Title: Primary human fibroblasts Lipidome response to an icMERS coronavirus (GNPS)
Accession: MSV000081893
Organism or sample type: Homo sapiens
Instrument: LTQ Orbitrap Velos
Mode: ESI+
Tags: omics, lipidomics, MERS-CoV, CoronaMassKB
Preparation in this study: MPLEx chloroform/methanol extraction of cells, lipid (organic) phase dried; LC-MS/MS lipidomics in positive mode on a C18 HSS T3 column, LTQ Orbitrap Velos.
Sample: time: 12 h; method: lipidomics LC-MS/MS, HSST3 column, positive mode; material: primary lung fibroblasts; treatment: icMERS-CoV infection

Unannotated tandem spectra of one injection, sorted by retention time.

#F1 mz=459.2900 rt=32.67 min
vs (>50%): [403.2717]
s (20-50%): [402.3180]
m (5-20%): [441.3698]
w (<5%): [442.3626]

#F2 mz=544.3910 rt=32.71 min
vs (>50%): [457.4244, 526.6320, 527.4412]
s (20-50%): [459.0344, 484.4358, 485.4596, 486.4409, 488.4275, 509.4333, 516.5214, 525.8451]
m (5-20%): [227.2237, 355.2986, 383.3559, 416.3620, 502.4245, 508.4551, 512.5345]

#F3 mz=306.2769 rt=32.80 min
vs (>50%): [306.2732]
m (5-20%): [250.1572, 288.3324, 289.1448]
w (<5%): [136.0947, 137.1148, 156.0508, 190.1385, 201.0941, 208.2279, 218.1890, 222.2426, 223.0994, 243.1630, 261.9037, 270.2723, 275.8197, 278.3488]

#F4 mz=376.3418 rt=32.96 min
vs (>50%): [358.3178, 359.2738]
s (20-50%): [151.0241]
m (5-20%): [152.1996, 261.1913, 292.0903, 299.2324, 316.2830, 317.2289, 320.2671, 330.3244, 331.2520, 349.4090]
w (<5%): [109.0855, 227.1096, 295.2717, 359.9184]

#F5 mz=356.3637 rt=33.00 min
vs (>50%): [338.3999]
s (20-50%): [295.3360]
m (5-20%): [296.3003, 339.2911]

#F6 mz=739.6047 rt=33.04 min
vs (>50%): [703.5594]
s (20-50%): [455.2264, 721.5988]
m (5-20%): [679.6088, 680.7168, 681.6008, 722.5742]
w (<5%): [381.1969, 665.6252]

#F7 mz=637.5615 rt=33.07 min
vs (>50%): [226.1790, 581.2395]
s (20-50%): [525.1785]
m (5-20%): [244.1886, 319.2984, 329.2399, 330.2440, 331.2472, 336.3237, 337.0238, 393.0857]
w (<5%): [296.8619, 637.5633]

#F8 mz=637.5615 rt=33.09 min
vs (>50%): [244.1477, 336.3433, 579.4791]
s (20-50%): [226.1483, 581.3704]
m (5-20%): [208.1217, 619.5840]

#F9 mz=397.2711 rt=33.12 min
vs (>50%): [378.4082, 379.3607]
s (20-50%): [151.1379, 323.3679, 337.3578, 338.3023, 341.3465, 368.4563]
m (5-20%): [95.0886, 123.1244, 137.1091, 152.1676, 283.3184, 309.2934, 339.3102, 351.4339, 360.4271, 380.4280]

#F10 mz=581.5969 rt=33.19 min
vs (>50%): [298.3315]
m (5-20%): [284.3471, 299.0185, 525.3430, 563.5231, 564.6083]

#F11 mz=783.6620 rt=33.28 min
vs (>50%): [184.0727]
s (20-50%): [146.9812, 600.5013]
m (5-20%): [185.0763, 578.5204, 724.4909]

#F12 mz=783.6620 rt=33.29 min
vs (>50%): [724.6196]
s (20-50%): [765.6112, 783.6588]
m (5-20%): [600.6938, 686.6697, 723.6897, 725.7561, 747.7100, 766.7003]
w (<5%): [184.0586, 499.1813, 735.6377]

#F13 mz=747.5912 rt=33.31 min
vs (>50%): [407.3430]
s (20-50%): [463.3499, 481.4123]
m (5-20%): [406.3467, 408.3426, 629.6455, 649.7456, 729.6824]

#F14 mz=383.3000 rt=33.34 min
vs (>50%): [383.2997]
s (20-50%): [354.3717, 355.3751]
w (<5%): [109.0997, 227.8654, 323.2272, 327.0788, 341.2365]

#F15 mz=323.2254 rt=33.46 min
vs (>50%): [305.2452]
m (5-20%): [123.1356, 263.2542, 265.2094, 277.3271, 287.2325, 306.2408]
w (<5%): [95.1064, 235.2719, 237.2367, 239.2650, 267.2405]

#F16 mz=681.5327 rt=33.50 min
vs (>50%): [323.2190, 397.2560]
m (5-20%): [663.5566]
w (<5%): [415.2997, 623.6165]

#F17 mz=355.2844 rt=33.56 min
vs (>50%): [233.1529, 299.1635]
s (20-50%): [285.0090]
m (5-20%): [149.0592, 177.0905, 296.3304, 324.3254]
w (<5%): [95.0854, 312.3256]

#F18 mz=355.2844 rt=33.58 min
vs (>50%): [243.1199, 299.1563]
s (20-50%): [130.9682, 337.2935]
m (5-20%): [113.0695, 233.1144, 267.1366, 295.2949, 296.3262, 309.3710, 313.3105, 338.2861]
w (<5%): [319.3375]

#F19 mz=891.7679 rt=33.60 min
vs (>50%): [607.5969]
s (20-50%): [804.6777, 805.7214, 846.1989, 873.7722, 874.7698]
m (5-20%): [606.4177, 608.5358, 731.6393, 741.6903, 771.7618, 831.7712, 833.6002, 847.4216, 859.8152, 861.4237, 865.8510, 867.2014]

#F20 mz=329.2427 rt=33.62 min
vs (>50%): [311.2312]
s (20-50%): [253.1162, 255.0905]
m (5-20%): [175.0060, 183.0791, 189.2196, 225.1088, 231.2071, 245.1813, 251.0280, 251.9595, 269.2324, 273.2258, 279.2406, 285.3406, 312.3239]
w (<5%): [147.1208, 265.2963]

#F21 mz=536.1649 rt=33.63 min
vs (>50%): [149.0443, 281.0502, 299.0608]
s (20-50%): [344.9751, 415.0352]
m (5-20%): [167.0548, 221.0834, 223.0628, 239.0938, 341.0164, 359.0273]
w (<5%): [326.9644]

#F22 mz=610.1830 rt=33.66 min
vs (>50%): [355.0687]
s (20-50%): [221.0835, 285.0088, 299.0609]
m (5-20%): [149.0443, 167.0550, 239.0940, 281.0503, 400.9834, 415.0352, 418.9944]
w (<5%): [344.9754]

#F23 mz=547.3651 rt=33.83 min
vs (>50%): [529.4203]
s (20-50%): [515.5880, 530.4290]
m (5-20%): [400.3062, 428.4544, 473.5116, 487.4801, 489.4186, 491.4802, 511.2068]
w (<5%): [443.4628, 485.4415, 488.5314, 498.4801, 503.5764, 512.3221, 514.5460, 531.4654]

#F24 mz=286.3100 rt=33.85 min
vs (>50%): [177.0889, 269.1946]
s (20-50%): [226.1444]
m (5-20%): [225.1375, 244.2159, 258.2548]

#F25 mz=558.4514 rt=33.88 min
vs (>50%): [540.4914, 541.4904]
m (5-20%): [149.1776, 408.4189, 415.2369, 440.3859, 473.2022, 474.4040, 495.4987, 497.4775, 498.5193, 499.3623, 500.5058, 522.5113, 523.3943]
w (<5%): [444.4772, 482.3318, 501.4508]

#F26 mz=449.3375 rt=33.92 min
vs (>50%): [431.4045]
s (20-50%): [393.3088]
m (5-20%): [389.4240, 403.3216, 413.4719, 432.3777, 433.2433]
w (<5%): [109.1444, 375.4182, 405.4203, 417.4986]

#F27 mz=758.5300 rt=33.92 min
vs (>50%): [184.0727]
s (20-50%): [299.0609]
m (5-20%): [149.0443, 221.0833, 225.0419, 227.1996, 255.2310, 270.3145, 281.0502, 341.0167, 355.0686, 359.0273, 415.0350, 429.0872]
w (<5%): [239.0942]

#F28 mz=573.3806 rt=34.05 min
vs (>50%): [555.4641]
s (20-50%): [515.5302, 554.6855, 556.4905]
m (5-20%): [371.3073, 441.3279, 485.4615, 488.0805, 499.4481, 513.3898, 514.4149, 516.5031, 517.4937, 529.3851, 537.5850, 540.7749, 541.5609, 542.8632]

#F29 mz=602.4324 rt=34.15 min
vs (>50%): [515.4915, 584.5764, 585.5522]
s (20-50%): [539.4208, 543.4819]
m (5-20%): [352.7734, 358.4039, 415.3102, 489.2531, 503.7633, 517.4084, 529.6207, 540.4472, 542.4150, 544.6476, 546.5293, 567.5742, 593.9493]

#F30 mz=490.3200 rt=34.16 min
vs (>50%): [378.1898]
s (20-50%): [377.1868, 434.2526]
m (5-20%): [321.1238, 322.1272, 433.2492, 490.3137]
w (<5%): [252.1667]

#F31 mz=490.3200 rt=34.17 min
vs (>50%): [434.2909]
s (20-50%): [473.3993]
m (5-20%): [378.2221, 433.3053, 472.3362]

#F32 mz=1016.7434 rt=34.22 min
vs (>50%): [227.2053]
s (20-50%): [999.8665]
m (5-20%): [271.2704, 359.3502]
w (<5%): [228.0999]

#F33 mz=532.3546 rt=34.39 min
vs (>50%): [476.4690, 514.4871, 515.4219]
s (20-50%): [472.4051, 473.4467, 475.4631]
m (5-20%): [420.3098, 445.4377, 447.4622, 471.4508, 474.4537, 486.5326, 487.4804, 496.4116, 497.2569, 504.5531, 513.8435, 516.7136]

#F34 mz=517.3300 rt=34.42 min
vs (>50%): [404.2059, 405.2086, 461.2716]
m (5-20%): [227.1998, 348.1430, 349.1458, 403.2020, 460.2682, 517.3345]

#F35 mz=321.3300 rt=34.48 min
vs (>50%): [265.1849, 303.3324]
m (5-20%): [109.1203, 111.1342, 125.0755, 163.1702, 195.2369, 304.3304]
w (<5%): [153.1631, 177.1114]

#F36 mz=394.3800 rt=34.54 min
vs (>50%): [376.4129]
s (20-50%): [377.4083]
m (5-20%): [152.1499, 282.2705, 333.2039, 334.4056, 358.3843, 359.2974]
w (<5%): [150.0930, 151.0696, 350.2727]

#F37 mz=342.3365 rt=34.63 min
vs (>50%): [314.3358, 324.3091, 342.3399]
m (5-20%): [325.2222]
w (<5%): [286.3108]

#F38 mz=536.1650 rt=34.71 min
vs (>50%): [149.0444, 281.0504, 299.0609]
s (20-50%): [344.9752, 415.0354]
m (5-20%): [104.1068, 167.0549, 221.0835, 223.0629, 239.0941, 341.0168, 359.0272]
w (<5%): [326.9644]

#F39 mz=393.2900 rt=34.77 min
vs (>50%): [280.1351, 281.1535, 375.3464]
s (20-50%): [113.0788, 149.0148, 150.0237, 151.0081, 335.3549]
m (5-20%): [114.0491, 167.0712, 168.0497, 169.0228, 261.1574, 262.1447, 263.1040, 279.2454, 357.4068, 376.3657]

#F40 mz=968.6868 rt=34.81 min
vs (>50%): [227.2112]
s (20-50%): [951.8206]
m (5-20%): [594.2773]

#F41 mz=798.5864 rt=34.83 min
vs (>50%): [184.0725, 207.9971]
m (5-20%): [110.8895, 114.8566, 120.9659, 133.0858, 146.9562, 148.8212, 166.0719, 180.8532, 345.8736, 450.0560, 495.3275, 655.1661, 739.4564]

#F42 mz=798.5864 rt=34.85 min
vs (>50%): [739.6191, 780.6536, 781.5569]
s (20-50%): [207.9480, 591.7068, 613.6370, 700.6044, 711.6283, 740.7198]
m (5-20%): [546.4664, 552.3947, 596.4503, 713.4219, 717.6006, 722.6282, 738.4878, 744.4938, 762.6912]

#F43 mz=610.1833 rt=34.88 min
vs (>50%): [221.0835, 285.0089, 355.0686]
s (20-50%): [149.0443, 239.0940, 281.0503, 299.0609, 400.9834]
m (5-20%): [167.0550, 225.0421, 266.9980, 344.9751, 415.0352, 418.9940]
w (<5%): [268.9772]

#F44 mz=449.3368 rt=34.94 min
vs (>50%): [431.3879]
s (20-50%): [413.3105]
m (5-20%): [123.1306, 237.2430, 309.2911, 347.1884, 389.4638, 391.2407, 393.3801, 421.3864, 432.7306]
w (<5%): [252.2772, 295.2883, 349.1938, 379.4554]

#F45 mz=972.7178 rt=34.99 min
vs (>50%): [227.2096]
m (5-20%): [271.3265, 359.2675, 955.7228]

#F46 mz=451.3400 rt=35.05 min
vs (>50%): [433.4017]
m (5-20%): [391.3105, 392.3339, 393.4124, 415.5026, 421.3880, 434.3503]
w (<5%): [151.1333, 329.3878]

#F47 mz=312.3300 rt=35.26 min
vs (>50%): [312.3255]
s (20-50%): [312.3614]
m (5-20%): [311.2926, 311.3155]
w (<5%): [312.1883, 312.2052, 312.2214, 312.2535]

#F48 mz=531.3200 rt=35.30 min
vs (>50%): [475.3384]
m (5-20%): [419.2788]

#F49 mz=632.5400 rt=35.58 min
vs (>50%): [519.5129, 520.5146]
m (5-20%): [476.5574, 478.4972, 518.5743, 614.6205]
w (<5%): [521.4873]

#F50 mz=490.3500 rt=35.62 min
vs (>50%): [473.3831]
s (20-50%): [273.1187, 472.4143]
m (5-20%): [324.3878, 329.1395, 433.4431, 434.3262, 455.4073]

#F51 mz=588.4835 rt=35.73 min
vs (>50%): [570.5201, 571.4431]
s (20-50%): [530.4792]
m (5-20%): [382.2994, 420.3122, 476.7322, 503.1765, 514.5064, 528.2952, 529.5062, 543.3704, 544.8860, 552.4936, 553.5069, 556.4949, 576.0374, 579.6261, 580.3594]

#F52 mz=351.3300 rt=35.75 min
vs (>50%): [333.3068]
m (5-20%): [123.1012, 179.1407, 183.0527, 193.1977, 207.1650, 211.1325, 221.2100, 225.1159, 239.2335, 249.2736, 253.1866, 267.2637, 281.3082, 295.2385, 305.3010, 315.2784, 321.3022]

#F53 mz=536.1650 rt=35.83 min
vs (>50%): [149.0443, 281.0503, 299.0609]
s (20-50%): [344.9752, 415.0352]
m (5-20%): [167.0549, 221.0835, 223.0627, 239.0941, 326.9644, 341.0168, 359.0274]
w (<5%): [225.0418]

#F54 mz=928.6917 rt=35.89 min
vs (>50%): [227.1617]
m (5-20%): [359.2756, 911.6147]
w (<5%): [271.2070]

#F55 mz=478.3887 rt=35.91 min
vs (>50%): [460.4683]
s (20-50%): [461.4578]
m (5-20%): [365.3891, 381.3522, 390.7387, 393.9593, 401.4720, 416.7374, 418.4968, 420.3821, 422.3895, 435.4396, 442.5053, 443.3468, 459.3726]
w (<5%): [347.3393, 403.3589, 431.5172]

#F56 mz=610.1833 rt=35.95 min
vs (>50%): [355.0685]
s (20-50%): [221.0834, 285.0087, 299.0607]
m (5-20%): [149.0443, 239.0940, 281.0503, 400.9834, 415.0351, 418.9940]
w (<5%): [167.0549, 344.9750]

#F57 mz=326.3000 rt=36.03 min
vs (>50%): [267.3182]
s (20-50%): [308.3025]
m (5-20%): [249.2894, 290.3430]

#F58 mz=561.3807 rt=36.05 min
vs (>50%): [543.5112]
s (20-50%): [501.5346, 503.5108, 544.4221]
m (5-20%): [251.1909, 361.7135, 462.5228, 473.3889, 487.5067, 502.5014, 505.3871, 524.5853, 525.6080, 526.5226, 529.5023, 531.6127, 542.6107, 545.2050]

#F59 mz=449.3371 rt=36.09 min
vs (>50%): [431.4583]
s (20-50%): [389.4269]
m (5-20%): [122.9835, 375.3658, 391.4505, 393.4592, 413.4953, 417.5121, 432.4324, 433.2901]

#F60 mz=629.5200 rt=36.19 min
vs (>50%): [517.4874]
m (5-20%): [431.3848, 461.4929, 475.4799, 487.4779, 518.5001, 543.5421]

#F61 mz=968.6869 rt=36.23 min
vs (>50%): [227.1996]
s (20-50%): [171.1372, 283.2622]
m (5-20%): [199.1683, 255.2309]

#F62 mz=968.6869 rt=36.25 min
vs (>50%): [227.1781]
s (20-50%): [283.2663, 951.7028]
m (5-20%): [908.6141, 950.6021]

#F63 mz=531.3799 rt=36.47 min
vs (>50%): [377.1861, 419.1960, 433.2483]
s (20-50%): [475.2583]
m (5-20%): [227.0820, 264.9149, 269.0909, 321.1230, 363.1375, 489.3112]
w (<5%): [97.1014, 109.1014, 123.1162]

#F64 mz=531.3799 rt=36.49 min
vs (>50%): [475.3551]
m (5-20%): [419.3286, 489.4081, 513.5552, 514.4689]
w (<5%): [473.5342, 512.9373]

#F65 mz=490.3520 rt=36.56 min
vs (>50%): [473.4259]
s (20-50%): [455.2771]
m (5-20%): [151.1349, 329.1729, 472.6687]

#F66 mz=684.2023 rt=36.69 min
vs (>50%): [355.0688, 359.0276]
s (20-50%): [149.0444, 221.0836, 225.0421, 341.0171, 429.0880]
m (5-20%): [167.0548, 223.0628, 239.0940, 281.0502, 285.0089, 299.0608, 400.9841, 418.9947, 475.0031]

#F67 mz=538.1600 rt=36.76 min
vs (>50%): [104.1067, 149.0443, 281.0501, 283.0474, 299.0606, 301.0579, 417.0333]
s (20-50%): [151.0409, 167.0548, 300.0614, 361.0254]
m (5-20%): [150.0431, 223.0636, 282.0508, 346.9730, 415.0346, 416.0350, 505.1039]

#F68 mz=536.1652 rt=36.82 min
vs (>50%): [149.0445, 281.0505, 299.0611]
s (20-50%): [344.9753, 415.0355]
m (5-20%): [167.0550, 221.0837, 223.0629, 239.0943, 341.0168, 359.0276]
w (<5%): [326.9644]

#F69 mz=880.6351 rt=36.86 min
vs (>50%): [227.2203]
s (20-50%): [863.7600]
m (5-20%): [487.5010]

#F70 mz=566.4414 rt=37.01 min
vs (>50%): [548.5186, 549.4921]
s (20-50%): [369.4122]
m (5-20%): [227.2054, 434.4766, 443.4577, 450.5439, 480.7271, 485.4582, 506.3794, 507.3164, 508.4175, 511.4648, 521.3246, 523.3721, 530.5283, 531.5805, 534.6142]

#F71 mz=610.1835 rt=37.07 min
vs (>50%): [355.0686]
s (20-50%): [221.0835, 285.0088, 299.0608]
m (5-20%): [149.0443, 239.0940, 281.0503, 400.9836, 415.0351, 418.9940]
w (<5%): [167.0549, 344.9754]

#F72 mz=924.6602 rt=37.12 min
vs (>50%): [227.1995]
m (5-20%): [171.1372, 283.2622]

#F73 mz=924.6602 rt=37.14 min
vs (>50%): [227.1409]
s (20-50%): [283.2117, 907.7003]
m (5-20%): [906.8663]

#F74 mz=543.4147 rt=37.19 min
vs (>50%): [431.2328, 487.2951]
s (20-50%): [431.3351]
m (5-20%): [225.0659, 281.1290, 347.1732, 375.1708, 500.4040]
w (<5%): [389.3386]
